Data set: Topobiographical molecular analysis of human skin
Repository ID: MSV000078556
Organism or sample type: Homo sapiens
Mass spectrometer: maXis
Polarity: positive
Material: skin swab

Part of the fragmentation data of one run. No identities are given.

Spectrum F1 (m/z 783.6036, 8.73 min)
mass/charge = 781.093, 781.596, 780.593, 782.096, 365.136, 173.153, 233.172, 117.091, 115.113, 174.156, 366.141, 773.107, 781.500, 231.196
RA = 100, 93, 72, 33, 23, 18, 13, 12, 12, 11, 9, 8, 8, 7

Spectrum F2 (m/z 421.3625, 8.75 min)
mass/charge = 217.158, 127.148, 149.024, 218.167, 377.322, 160.124, 325.264, 378.314, 209.130, 174.143, 190.906, 193.113, 407.340, 419.254
RA = 100, 65, 54, 50, 28, 22, 22, 21, 20, 19, 19, 19, 19, 19

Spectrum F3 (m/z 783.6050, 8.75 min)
mass/charge = 780.594, 781.096, 781.597, 782.093, 365.138, 231.194, 173.152, 115.112, 773.096, 175.133, 369.254, 233.170, 174.157, 117.091
RA = 100, 88, 60, 21, 20, 18, 18, 10, 7, 7, 6, 6, 5, 5

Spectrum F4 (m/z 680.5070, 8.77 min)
mass/charge = 663.454, 664.457, 383.141, 365.133, 439.206, 327.079, 337.101, 495.263, 440.205, 665.457, 384.143, 328.081, 251.044, 441.213
RA = 100, 67, 33, 25, 22, 18, 17, 16, 15, 15, 9, 9, 9, 8

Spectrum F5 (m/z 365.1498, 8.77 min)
mass/charge = 243.099, 107.964, 151.094, 165.075, 227.168, 241.165, 275.118, 319.281
RA = 100, 58, 58, 50, 50, 50, 50, 34

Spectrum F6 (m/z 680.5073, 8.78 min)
mass/charge = 663.453, 439.204, 664.457, 383.139, 327.080, 665.459, 495.268, 607.390, 365.137, 440.203, 384.144, 251.045, 328.083, 366.142
RA = 100, 45, 32, 30, 25, 21, 17, 11, 9, 9, 8, 8, 6, 6

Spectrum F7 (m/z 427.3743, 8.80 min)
mass/charge = 409.347, 410.350, 109.100, 391.336, 173.097, 407.329, 135.116, 145.103, 425.374, 108.090, 135.083, 105.069, 130.000, 187.112
RA = 100, 55, 19, 17, 15, 12, 11, 11, 11, 11, 10, 10, 10, 10

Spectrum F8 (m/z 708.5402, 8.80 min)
mass/charge = 663.456, 439.200, 383.141, 495.269, 327.079, 365.135, 664.456, 496.275, 251.048, 328.083, 440.206, 607.403, 384.142, 551.326
RA = 100, 57, 48, 39, 38, 36, 31, 21, 17, 16, 15, 15, 13, 12

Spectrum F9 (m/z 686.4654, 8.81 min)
mass/charge = 666.466, 665.458, 329.080, 579.725, 667.466, 125.097, 467.365, 107.970, 227.171, 385.144, 668.430, 141.111, 271.257, 413.262
RA = 100, 64, 51, 51, 51, 49, 49, 47, 47, 47, 47, 45, 45, 45

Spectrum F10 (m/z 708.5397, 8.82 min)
mass/charge = 663.456, 439.203, 383.140, 664.456, 495.268, 327.077, 365.141, 496.269, 366.134, 607.391, 384.144, 665.461, 251.044, 551.331
RA = 100, 55, 51, 47, 37, 31, 23, 16, 13, 13, 13, 10, 9, 9

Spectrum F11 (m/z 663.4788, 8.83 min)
mass/charge = 383.140, 327.077, 439.198, 607.389, 495.268, 251.046, 608.392, 440.210, 328.082, 384.148, 609.394, 119.080, 365.139, 265.959
RA = 100, 40, 35, 17, 16, 14, 14, 10, 10, 10, 8, 8, 8, 7

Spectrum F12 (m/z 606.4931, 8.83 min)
mass/charge = 173.153, 597.961, 598.458, 117.091, 603.414, 116.115, 175.134, 424.331, 115.110, 147.116, 371.237, 307.746, 214.151, 414.814
RA = 100, 95, 86, 67, 64, 63, 63, 58, 50, 39, 39, 37, 36, 36

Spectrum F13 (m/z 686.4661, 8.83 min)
mass/charge = 267.182, 665.462, 212.888, 434.213, 666.468, 163.119, 105.069, 169.035, 427.260, 226.049, 649.481, 210.158, 390.269, 411.355
RA = 100, 100, 81, 81, 81, 77, 74, 74, 74, 71, 71, 68, 68, 68

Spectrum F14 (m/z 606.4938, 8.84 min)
mass/charge = 597.957, 598.452, 600.431, 600.930, 173.153, 269.719, 115.109, 598.954, 231.196, 599.471, 117.088, 463.353, 279.192, 357.282
RA = 100, 75, 41, 36, 35, 32, 29, 29, 27, 21, 20, 20, 17, 15

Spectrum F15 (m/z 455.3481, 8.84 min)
mass/charge = 175.016, 176.019, 193.026, 133.065, 413.262, 439.355, 204.968, 414.344, 315.181, 437.414, 395.369, 414.378
RA = 100, 17, 14, 9, 9, 9, 9, 8, 8, 7, 7, 7

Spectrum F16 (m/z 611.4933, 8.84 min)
mass/charge = 423.360, 424.364, 608.951, 214.155, 295.227, 173.153, 123.120, 137.131, 347.287, 123.077, 185.139, 115.109, 272.696, 231.197
RA = 100, 42, 22, 18, 16, 15, 12, 11, 11, 11, 10, 10, 10, 10

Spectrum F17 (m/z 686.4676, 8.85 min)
mass/charge = 666.471, 684.501, 665.445, 241.192, 684.329, 341.037, 424.359, 487.012, 373.117, 109.105, 330.079, 551.854, 618.495, 243.176
RA = 100, 83, 77, 74, 74, 71, 69, 69, 66, 63, 63, 60, 60, 54

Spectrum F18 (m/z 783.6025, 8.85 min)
mass/charge = 781.094, 780.596, 781.600, 365.135, 782.097, 173.153, 115.112, 366.138, 231.197, 117.091, 175.133, 159.137, 289.241, 781.852
RA = 100, 97, 67, 39, 29, 22, 8, 7, 7, 6, 6, 5, 5, 5

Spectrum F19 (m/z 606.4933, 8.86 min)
mass/charge = 597.953, 598.458, 173.153, 117.091, 269.719, 600.434, 598.959, 231.195, 301.217, 423.360, 599.456, 115.112, 601.430, 327.755
RA = 100, 54, 47, 36, 26, 26, 18, 17, 16, 14, 14, 14, 11, 11

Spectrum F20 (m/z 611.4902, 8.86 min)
mass/charge = 423.362, 424.364, 214.155, 608.946, 272.197, 609.448, 609.948, 243.174, 173.155, 115.111, 231.195, 277.215, 217.160, 244.160
RA = 100, 58, 38, 31, 25, 18, 18, 18, 15, 13, 12, 11, 11, 11

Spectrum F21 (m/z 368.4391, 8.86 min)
mass/charge = 366.139, 366.376, 112.091, 91.056, 282.284, 365.136, 109.101, 285.298, 177.111, 268.155
RA = 100, 29, 24, 23, 21, 19, 18, 18, 17, 17

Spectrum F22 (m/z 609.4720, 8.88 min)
mass/charge = 606.469, 606.971, 607.473, 597.956, 173.154, 598.457, 600.432, 115.111, 598.956, 423.362, 600.938, 599.460, 289.237, 298.739
RA = 100, 74, 57, 31, 30, 19, 19, 11, 11, 9, 9, 9, 8, 8

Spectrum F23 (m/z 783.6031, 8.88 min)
mass/charge = 781.094, 780.594, 781.595, 782.093, 173.154, 365.140, 115.111, 117.091, 233.176, 429.276, 269.727, 115.076, 347.273, 779.620
RA = 100, 79, 40, 19, 17, 12, 12, 8, 7, 7, 7, 6, 5, 5

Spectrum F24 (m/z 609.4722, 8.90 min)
mass/charge = 606.468, 606.970, 607.471, 598.458, 597.956, 173.155, 115.112, 600.938, 598.958, 269.719, 600.430, 231.195, 233.175, 117.091
RA = 100, 89, 61, 35, 28, 25, 22, 14, 13, 13, 13, 11, 9, 8

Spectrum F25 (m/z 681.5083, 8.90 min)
mass/charge = 663.454, 664.455, 383.141, 439.203, 327.079, 665.461, 495.265, 607.388, 384.145, 440.203, 496.274, 307.110, 365.131, 608.405
RA = 100, 63, 51, 47, 30, 17, 14, 14, 14, 12, 10, 9, 9, 6

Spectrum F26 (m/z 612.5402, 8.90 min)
mass/charge = 243.176, 173.154, 214.155, 295.225, 609.447, 115.113, 174.157, 186.138, 609.953, 231.191, 272.699, 233.178, 175.161, 608.956
RA = 100, 91, 91, 80, 74, 71, 62, 58, 58, 56, 52, 48, 45, 39

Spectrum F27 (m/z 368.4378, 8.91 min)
mass/charge = 366.136, 231.062, 109.091, 107.966, 160.119, 161.137, 326.038
RA = 100, 16, 15, 13, 13, 13, 13

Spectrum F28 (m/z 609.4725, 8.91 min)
mass/charge = 606.468, 606.970, 607.472, 173.152, 598.457, 597.953, 231.197, 600.434, 117.091, 115.111, 269.719, 598.956, 600.935, 272.198
RA = 100, 88, 63, 25, 24, 23, 15, 15, 12, 12, 11, 9, 9, 8

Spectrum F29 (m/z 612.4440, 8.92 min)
mass/charge = 609.449, 608.945, 609.952, 610.447, 173.153, 600.429, 243.176, 600.930, 272.200, 610.943, 295.223, 115.112, 214.157, 233.177
RA = 100, 76, 71, 39, 27, 25, 19, 17, 14, 13, 13, 12, 12, 10

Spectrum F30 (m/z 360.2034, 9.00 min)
mass/charge = 163.075, 105.033, 164.079, 283.270, 192.950, 190.906, 325.206
RA = 100, 26, 15, 6, 6, 5, 5

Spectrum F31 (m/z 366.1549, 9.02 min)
mass/charge = 129.989, 283.150, 244.160, 312.086, 133.087, 283.270, 244.104, 243.103, 337.697
RA = 100, 52, 50, 48, 45, 45, 41, 39, 32

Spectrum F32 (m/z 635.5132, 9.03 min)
mass/charge = 626.978, 633.604, 627.478, 233.174, 632.564, 633.489, 231.194, 283.271, 627.979, 629.445, 173.153, 628.483, 633.426, 189.111
RA = 100, 100, 87, 84, 76, 75, 73, 73, 67, 62, 55, 55, 55, 53

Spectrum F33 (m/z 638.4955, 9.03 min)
mass/charge = 635.481, 636.491, 635.992, 626.979, 629.461, 338.106, 627.483, 115.113, 330.256, 173.152, 233.174, 369.266, 211.087, 627.975
RA = 100, 79, 67, 57, 30, 23, 21, 19, 17, 16, 14, 14, 13, 13

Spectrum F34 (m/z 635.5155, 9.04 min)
mass/charge = 626.975, 627.475, 173.152, 629.460, 629.960, 231.197, 115.113, 269.716, 330.744, 298.746, 627.978, 175.136, 116.117, 117.090
RA = 100, 80, 45, 44, 35, 34, 29, 27, 25, 24, 23, 23, 21, 21

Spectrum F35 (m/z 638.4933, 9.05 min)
mass/charge = 635.992, 635.486, 636.492, 627.969, 636.990, 173.153, 283.262, 115.112, 627.477, 626.973, 629.449, 117.092, 629.950, 116.116
RA = 100, 98, 68, 33, 29, 23, 19, 18, 15, 14, 12, 11, 10, 9

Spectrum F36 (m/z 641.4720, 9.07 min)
mass/charge = 638.469, 637.967, 638.971, 639.463, 629.958, 629.468, 243.178, 173.154, 301.210, 231.196, 639.174, 369.258, 290.259, 638.889
RA = 100, 91, 47, 21, 12, 11, 10, 10, 9, 7, 7, 6, 6, 6

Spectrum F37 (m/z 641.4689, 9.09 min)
mass/charge = 637.968, 638.468, 638.970, 639.470, 173.153, 629.452, 214.151, 272.696, 115.113, 487.328, 629.956, 215.145, 446.823, 467.367
RA = 100, 86, 53, 21, 19, 6, 5, 5, 5, 4, 4, 4, 4, 4

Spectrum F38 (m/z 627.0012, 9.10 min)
mass/charge = 173.154, 269.721, 231.198, 233.177, 289.235, 117.090, 298.739, 356.777, 347.280, 608.560, 270.217, 272.192, 411.367, 175.130
RA = 100, 50, 33, 25, 25, 21, 20, 18, 17, 16, 14, 14, 14, 13

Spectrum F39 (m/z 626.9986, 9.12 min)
mass/charge = 231.193, 173.153, 117.090, 115.112, 233.171, 608.562, 298.740, 289.235, 411.360, 269.717, 357.281, 609.564, 291.216, 328.261
RA = 100, 93, 74, 67, 60, 60, 52, 35, 35, 35, 34, 34, 33, 32

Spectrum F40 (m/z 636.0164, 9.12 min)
mass/charge = 627.478, 626.976, 173.154, 117.091, 627.975, 115.112, 231.195, 629.452, 289.236, 347.276, 175.136, 298.738, 365.290, 487.324
RA = 100, 91, 64, 42, 40, 37, 21, 21, 19, 17, 16, 15, 14, 13

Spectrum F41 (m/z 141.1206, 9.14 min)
mass/charge = 112.087, 98.072, 115.966, 125.972, 113.089, 139.050
RA = 100, 23, 16, 12, 10, 10

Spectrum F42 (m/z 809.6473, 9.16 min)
mass/charge = 173.156, 283.261, 117.093, 365.137, 385.769, 115.110, 175.136, 174.158, 800.826, 155.128, 241.196, 807.258, 808.083, 806.948
RA = 100, 82, 77, 77, 65, 63, 63, 62, 53, 47, 47, 45, 43, 42

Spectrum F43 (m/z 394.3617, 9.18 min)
mass/charge = 134.097, 322.252, 106.064, 135.098, 141.112, 117.068, 195.125, 333.175, 158.999, 349.181, 150.025, 149.021, 123.943, 240.902
RA = 100, 31, 23, 20, 18, 14, 14, 13, 13, 13, 12, 11, 11, 11

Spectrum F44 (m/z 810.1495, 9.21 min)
mass/charge = 173.155, 117.091, 283.264, 115.111, 231.197, 174.159, 233.174, 543.387, 203.164, 429.283, 101.096, 807.430, 214.149, 365.146
RA = 100, 93, 87, 55, 41, 40, 37, 34, 32, 32, 31, 31, 29, 29

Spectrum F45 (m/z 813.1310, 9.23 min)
mass/charge = 810.116, 809.614, 810.618, 173.152, 811.116, 117.091, 115.112, 231.198, 811.618, 365.132, 544.384, 811.570, 805.012, 201.081
RA = 100, 86, 59, 27, 26, 20, 14, 14, 12, 11, 11, 7, 7, 6

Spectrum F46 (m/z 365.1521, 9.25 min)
mass/charge = 279.884, 158.961, 129.989, 184.886, 313.817, 243.096
RA = 100, 96, 83, 79, 79, 63

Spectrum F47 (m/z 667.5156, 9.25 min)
mass/charge = 664.510, 665.012, 665.513, 173.154, 666.015, 656.003, 115.112, 656.501, 233.176, 330.743, 117.091, 369.261, 657.014, 664.910
RA = 100, 89, 66, 23, 20, 14, 13, 11, 9, 9, 8, 8, 8, 7

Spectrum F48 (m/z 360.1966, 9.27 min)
mass/charge = 163.076, 105.032, 164.079, 107.969, 275.877, 123.043, 270.158, 192.947, 214.967, 358.373
RA = 100, 31, 24, 9, 7, 6, 6, 6, 6, 6

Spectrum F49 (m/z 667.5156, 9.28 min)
mass/charge = 665.013, 664.510, 665.514, 666.015, 655.993, 656.501, 173.154, 115.112, 117.091, 656.996, 298.736, 269.718, 657.503, 175.134
RA = 100, 79, 37, 19, 12, 10, 8, 7, 5, 5, 5, 4, 3, 3

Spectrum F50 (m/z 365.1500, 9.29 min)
mass/charge = 243.095, 142.062, 295.096, 334.311, 129.989, 282.822, 319.929
RA = 100, 72, 72, 69, 66, 59, 59

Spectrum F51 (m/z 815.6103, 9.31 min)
mass/charge = 812.091, 812.596, 813.092, 813.599, 811.619, 115.112, 365.140, 309.277, 499.338, 173.155, 337.104, 811.111, 647.539, 813.835
RA = 100, 76, 67, 22, 13, 9, 9, 9, 9, 8, 8, 8, 7, 7

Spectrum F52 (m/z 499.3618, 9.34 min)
mass/charge = 496.394, 247.884, 451.360, 107.968, 332.861, 152.999, 147.118, 360.004, 155.070, 175.016, 215.106, 353.792, 435.353, 453.340
RA = 100, 91, 87, 80, 76, 53, 51, 49, 47, 47, 47, 44, 44, 44

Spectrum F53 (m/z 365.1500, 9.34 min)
mass/charge = 166.085, 283.900, 320.277, 336.905, 363.256
RA = 100, 84, 84, 76, 76

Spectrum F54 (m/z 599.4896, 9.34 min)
mass/charge = 411.363, 412.365, 295.188, 317.173, 195.100, 296.190, 240.159, 315.293, 105.071, 266.871, 463.291, 596.257, 111.119, 171.125
RA = 100, 39, 17, 13, 9, 9, 7, 7, 7, 7, 7, 7, 6, 6

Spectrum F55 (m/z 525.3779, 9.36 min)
mass/charge = 192.944, 522.597, 188.912, 523.599, 107.968, 285.171, 282.281, 179.066, 200.856, 216.919, 192.903, 349.204, 177.111, 277.958
RA = 100, 83, 69, 69, 67, 67, 64, 61, 61, 61, 58, 58, 56, 56

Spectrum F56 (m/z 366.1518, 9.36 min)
mass/charge = 304.296, 151.097, 133.090, 363.396, 305.720
RA = 100, 83, 72, 72, 66

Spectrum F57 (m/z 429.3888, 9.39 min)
mass/charge = 165.092, 167.067, 166.096, 401.340, 205.118, 411.360, 111.118, 133.067, 303.233, 331.259, 130.077, 163.113, 179.104, 249.152
RA = 100, 51, 42, 42, 41, 40, 36, 36, 32, 32, 31, 31, 31, 31

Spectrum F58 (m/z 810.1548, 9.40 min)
mass/charge = 173.153, 115.112, 283.262, 175.131, 231.197, 365.136, 117.091, 233.172, 388.276, 349.252, 801.604, 806.671, 429.285, 600.419
RA = 100, 52, 47, 41, 37, 35, 29, 27, 19, 19, 16, 14, 14, 14

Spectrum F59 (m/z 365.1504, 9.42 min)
mass/charge = 242.006, 191.110, 281.100, 164.083, 129.987, 151.092, 243.095
RA = 100, 95, 95, 91, 86, 86, 59

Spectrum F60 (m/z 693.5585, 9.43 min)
mass/charge = 255.229, 337.103, 115.113, 117.092, 685.520, 157.127, 191.107, 292.272, 367.299, 485.329, 684.991, 281.140, 285.272, 428.297
RA = 100, 100, 89, 89, 73, 65, 65, 65, 65, 65, 65, 62, 62, 62
